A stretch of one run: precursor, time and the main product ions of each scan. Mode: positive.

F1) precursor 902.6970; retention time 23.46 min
+++ (>33%) at m/z 184.036 842.613.
++ (8-33%) at m/z 843.628 592.522.
+ (<8%) at m/z 866.535 841.615 884.649 719.719.

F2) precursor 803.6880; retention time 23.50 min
+++ (>33%) at m/z 184.039.
++ (8-33%) at m/z 184.975 784.666 785.688.
+ (<8%) at m/z 186.006.

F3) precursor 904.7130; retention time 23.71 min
+++ (>33%) at m/z 844.638 184.023.
++ (8-33%) at m/z 845.625 843.661.
+ (<8%) at m/z 592.537 720.627 721.576.

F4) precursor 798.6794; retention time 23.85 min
+++ (>33%) at m/z 184.073.
++ (8-33%) at m/z 185.077.
+ (<8%) at m/z 264.269 747.512 779.561 615.629.

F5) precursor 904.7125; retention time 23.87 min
+++ (>33%) at m/z 184.053 844.650.
++ (8-33%) at m/z 845.629 618.489 843.594 886.850.
+ (<8%) at m/z 887.763 721.655 868.607 846.728 885.732 720.504 869.774.

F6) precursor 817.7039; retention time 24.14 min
+++ (>33%) at m/z 184.052.
++ (8-33%) at m/z 799.762 185.032 758.648.
+ (<8%) at m/z 186.140 798.702.

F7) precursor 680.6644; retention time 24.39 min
+++ (>33%) at m/z 662.643 264.269.
++ (8-33%) at m/z 644.655 243.237 311.294 370.255 392.699 447.096 501.509 476.002 172.128 280.327 672.557 182.993.

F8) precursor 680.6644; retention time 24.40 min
+++ (>33%) at m/z 662.544.
++ (8-33%) at m/z 663.500 622.559 624.346 604.551 568.260.
+ (<8%) at m/z 644.621 422.391 383.336 623.409 381.314 508.650 645.599 620.479.

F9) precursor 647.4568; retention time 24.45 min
+++ (>33%) at m/z 647.458.
++ (8-33%) at m/z 441.292.
+ (<8%) at m/z 347.177 442.295 591.397 385.230 403.240 592.400 147.117 189.164 348.181 291.114.

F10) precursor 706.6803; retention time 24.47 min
+++ (>33%) at m/z 579.359 580.362 453.218 454.222 327.078.
++ (8-33%) at m/z 328.082.
+ (<8%) at m/z 649.307.

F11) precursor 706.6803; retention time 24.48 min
+++ (>33%) at m/z 579.302 580.277.
++ (8-33%) at m/z 453.180 688.544 454.206 648.535.
+ (<8%) at m/z 630.601.

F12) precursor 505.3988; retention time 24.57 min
+++ (>33%) at m/z 496.796 487.347.
++ (8-33%) at m/z 445.068 488.358 253.061 497.455 447.197 245.262 269.087 281.106 459.530 429.293.
+ (<8%) at m/z 387.149 293.187.

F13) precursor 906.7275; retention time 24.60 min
+++ (>33%) at m/z 846.661 847.630 906.734 184.002.
++ (8-33%) at m/z 848.752 845.608 723.671.
+ (<8%) at m/z 620.565 888.864 871.730 889.796 821.506 722.787.

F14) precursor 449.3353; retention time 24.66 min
+++ (>33%) at m/z 141.153 291.159 290.159 309.269 85.115 289.331 431.361.
++ (8-33%) at m/z 308.219 350.414 393.109 100.091 391.143 306.979 432.329.

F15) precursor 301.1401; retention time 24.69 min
+++ (>33%) at m/z 245.063 282.269.
++ (8-33%) at m/z 265.277 242.989 272.991 258.147 284.338 188.986 254.187 219.267 195.086 205.783 203.166 179.018.

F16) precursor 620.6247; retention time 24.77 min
+++ (>33%) at m/z 601.700 602.615 265.269 264.291.
++ (8-33%) at m/z 266.242 589.674 590.650 283.276 282.278 251.277 250.295.
+ (<8%) at m/z 601.063 355.390 354.389.

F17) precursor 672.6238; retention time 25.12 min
+++ (>33%) at m/z 672.627.
+ (<8%) at m/z 672.344 672.398 672.240 672.298 672.449 672.871.

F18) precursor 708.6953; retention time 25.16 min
+++ (>33%) at m/z 650.553 632.703.
++ (8-33%) at m/z 690.571 411.381 691.566 673.599.
+ (<8%) at m/z 689.859 663.503 580.392 672.735 649.500 416.236 651.698.

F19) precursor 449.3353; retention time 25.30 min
+++ (>33%) at m/z 290.134 141.098 291.143 407.415 431.263 309.297.
++ (8-33%) at m/z 289.105 308.198 86.055 149.016 307.150 143.102 100.123 151.003.

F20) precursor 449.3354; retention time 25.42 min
+++ (>33%) at m/z 291.190 141.054 290.162 85.077 289.070.
++ (8-33%) at m/z 309.227 308.147 431.366 99.131 393.034 449.334 389.104 86.109 143.147.

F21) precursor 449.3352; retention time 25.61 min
+++ (>33%) at m/z 141.064 291.204 290.142 142.081 431.128 309.189 308.244 289.320.
++ (8-33%) at m/z 99.117 449.339 100.116 389.216 393.125 390.889.

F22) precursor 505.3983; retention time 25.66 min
+++ (>33%) at m/z 487.266 496.805 253.034.
++ (8-33%) at m/z 488.328 497.446 446.922 445.188 447.534 489.148 282.145 469.410 463.012 268.884 267.081.

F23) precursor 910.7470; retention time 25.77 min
+++ (>33%) at m/z 601.559 893.814 599.532.
++ (8-33%) at m/z 875.752 893.211.
+ (<8%) at m/z 613.518 611.453 615.532 597.587 863.645.

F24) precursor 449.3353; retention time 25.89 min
+++ (>33%) at m/z 141.181 290.137 291.203 142.149 289.176 85.087.
++ (8-33%) at m/z 308.311 309.133 431.322 100.029 389.238 432.133 393.192.
+ (<8%) at m/z 149.102.

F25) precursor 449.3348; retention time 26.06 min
+++ (>33%) at m/z 141.099 290.072 291.186 142.105 289.181 309.268.
++ (8-33%) at m/z 431.403 143.142 308.249 100.122 430.657 393.130.
+ (<8%) at m/z 307.290 403.252.

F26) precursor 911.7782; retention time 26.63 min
+++ (>33%) at m/z 910.032.

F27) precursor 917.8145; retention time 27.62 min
+++ (>33%) at m/z 635.525 613.567 647.405.
++ (8-33%) at m/z 661.593 619.391 899.820 611.532 649.458 900.970 585.568 577.658 754.688 625.579.
+ (<8%) at m/z 621.574.

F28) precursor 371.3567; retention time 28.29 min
+++ (>33%) at m/z 244.244 260.271 288.274 258.259 274.285 243.242 216.223 234.270 204.228 230.228.
++ (8-33%) at m/z 162.208 215.262 259.277 190.224.

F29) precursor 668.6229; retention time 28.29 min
+++ (>33%) at m/z 370.359 371.409 369.401.
+ (<8%) at m/z 651.690 311.303 283.309 650.522 538.668 234.266.

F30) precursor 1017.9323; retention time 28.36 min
+++ (>33%) at m/z 369.292 649.578.
++ (8-33%) at m/z 647.577.
+ (<8%) at m/z 737.688 493.430 729.635 565.496.

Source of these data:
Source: Homo sapiens
Study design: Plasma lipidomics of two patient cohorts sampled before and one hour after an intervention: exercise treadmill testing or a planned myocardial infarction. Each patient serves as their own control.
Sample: material: plasma; extract: modified Folch chloroform/methanol; method: LC-MS positive mode, Orbitrap Velos, CSH column
Data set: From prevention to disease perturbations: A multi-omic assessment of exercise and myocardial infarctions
